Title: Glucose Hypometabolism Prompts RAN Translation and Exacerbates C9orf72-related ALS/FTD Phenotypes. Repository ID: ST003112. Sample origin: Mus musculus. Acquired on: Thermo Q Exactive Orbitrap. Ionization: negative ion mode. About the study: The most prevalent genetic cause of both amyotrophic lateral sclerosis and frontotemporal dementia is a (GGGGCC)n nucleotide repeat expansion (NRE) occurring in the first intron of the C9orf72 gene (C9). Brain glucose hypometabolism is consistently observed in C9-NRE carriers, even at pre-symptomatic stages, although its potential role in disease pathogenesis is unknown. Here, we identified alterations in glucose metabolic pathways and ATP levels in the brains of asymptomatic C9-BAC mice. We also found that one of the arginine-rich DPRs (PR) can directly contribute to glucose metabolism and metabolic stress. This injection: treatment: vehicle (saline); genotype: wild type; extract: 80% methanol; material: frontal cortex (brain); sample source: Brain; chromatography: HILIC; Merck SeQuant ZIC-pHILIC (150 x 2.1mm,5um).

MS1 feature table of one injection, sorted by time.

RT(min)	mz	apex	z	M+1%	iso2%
7.80	347.154	1.1e5	-	-	-
7.80	549.210	8.0e4	-	-	-
7.80	361.088	3.2e4	-	-	-
7.80	335.154	3.2e4	-	-	-
7.80	157.006	2.9e4	-	-	-
7.80	421.099	2.5e4	-	-	-
7.80	115.051	2.1e4	-	-	-
7.80	227.015	1.9e4	-	-	-
7.82	71.025	1.2e5	-	-	-
7.82	225.060	9.2e4	-	-	-
7.82	217.083	7.1e4	-	-	-
7.82	114.031	4.5e4	-	-	-
7.82	240.969	4.2e4	-	-	-
7.82	119.030	3.5e4	-	-	-
7.82	144.054	2.9e4	-	-	-
7.82	194.993	2.8e4	-	-	-
7.82	215.128	2.8e4	-	-	-
7.82	283.068	2.8e4	-	-	-
7.82	367.095	2.6e4	-	-	-
7.82	165.040	2.4e4	-	-	-
7.82	262.998	1.9e4	-	-	-
7.82	336.898	1.9e4	-	-	-
7.82	272.979	1.8e4	-	-	-
7.84	407.175	1.8e5	-	-	-
7.84	366.963	1.5e5	-	-	-
7.84	290.983	1.2e5	-	-	-
7.84	427.116	9.5e4	-	-	-
7.84	146.082	7.0e4	-	-	-
7.84	128.072	6.2e4	-	-	-
7.84	213.004	5.6e4	-	-	-
7.84	385.025	5.5e4	-	-	-
7.84	367.014	5.4e4	-	-	-
7.84	296.096	5.3e4	-	-	-
7.84	365.966	4.0e4	-	-	-
7.84	328.045	3.5e4	-	-	-
7.84	509.119	3.1e4	-	-	-
7.84	383.131	3.0e4	-	-	-
7.84	346.117	2.7e4	-	-	-
7.84	405.122	2.1e4	-	-	-
7.86	269.979	2.3e5	-	-	-
7.86	114.024	7.5e4	-	-	-
7.86	269.077	5.3e4	-	-	-
7.86	143.046	4.5e4	-	-	-
7.88	271.975	1.0e5	-	-	-
7.88	323.132	8.2e4	-	-	-
7.88	135.027	6.7e4	-	-	-
7.88	272.972	6.5e4	-	-	-
7.88	274.112	4.5e4	-	-	-
7.88	437.186	3.4e4	-	-	-
7.90	289.985	1.7e5	1	25	-
7.90	192.998	1.5e5	-	-	-
7.90	186.036	7.4e4	-	-	-
7.90	289.037	5.9e4	-	-	-
7.90	277.024	3.8e4	-	-	-
7.90	222.011	3.5e4	-	-	-
7.90	221.024	3.3e4	-	-	-
7.92	247.013	1.7e5	-	-	-
7.92	129.017	1.4e5	-	-	-
7.92	177.957	5.9e4	-	-	-
7.94	211.008	1.2e5	-	-	-
7.94	925.706	1.1e5	-	-	-
7.94	293.033	1.1e5	-	-	-
7.94	231.036	9.1e4	-	-	-
7.94	348.952	7.8e4	-	-	-
7.94	261.046	5.9e4	-	-	-
7.94	310.114	4.8e4	-	-	-
7.94	217.011	2.9e4	-	-	-
7.94	264.044	2.3e4	-	-	-
7.96	125.001	2.4e5	-	-	-
7.96	114.024	1.3e5	-	-	-
7.96	185.012	1.0e5	-	-	-
7.96	133.031	8.9e4	-	-	-
7.96	210.012	2.9e4	-	-	-
7.98	281.051	2.7e5	-	-	-
7.98	187.111	1.2e5	-	-	-
7.98	298.989	9.7e4	-	-	-
7.98	126.998	8.2e4	-	-	-
7.98	300.112	5.9e4	-	-	-
8.00	263.040	2.3e5	-	-	-
8.00	280.067	8.2e4	-	-	-
8.00	92.032	5.8e4	-	-	-
8.00	192.001	4.8e4	-	-	-
8.00	179.955	2.7e4	-	-	-
8.00	258.920	2.3e4	-	-	-
8.02	71.014	2.3e5	-	-	-
8.02	262.989	1.4e5	-	-	-
8.02	223.039	1.9e4	-	-	-
8.02	185.118	1.8e4	-	-	-
8.04	121.039	6.1e4	-	-	-
8.04	198.074	4.9e4	-	-	-
8.06	112.015	3.7e4	-	-	-
8.06	229.000	2.5e4	-	-	-
8.08	154.947	7.0e4	-	-	-
8.08	336.898	4.7e4	-	-	-
8.10	479.207	1.2e5	-	-	-
8.10	217.035	6.4e4	-	-	-
8.10	419.187	4.4e4	-	-	-
8.10	290.037	3.3e4	-	-	-
8.12	123.902	1.7e5	-	-	-
8.12	143.057	1.5e5	-	-	-
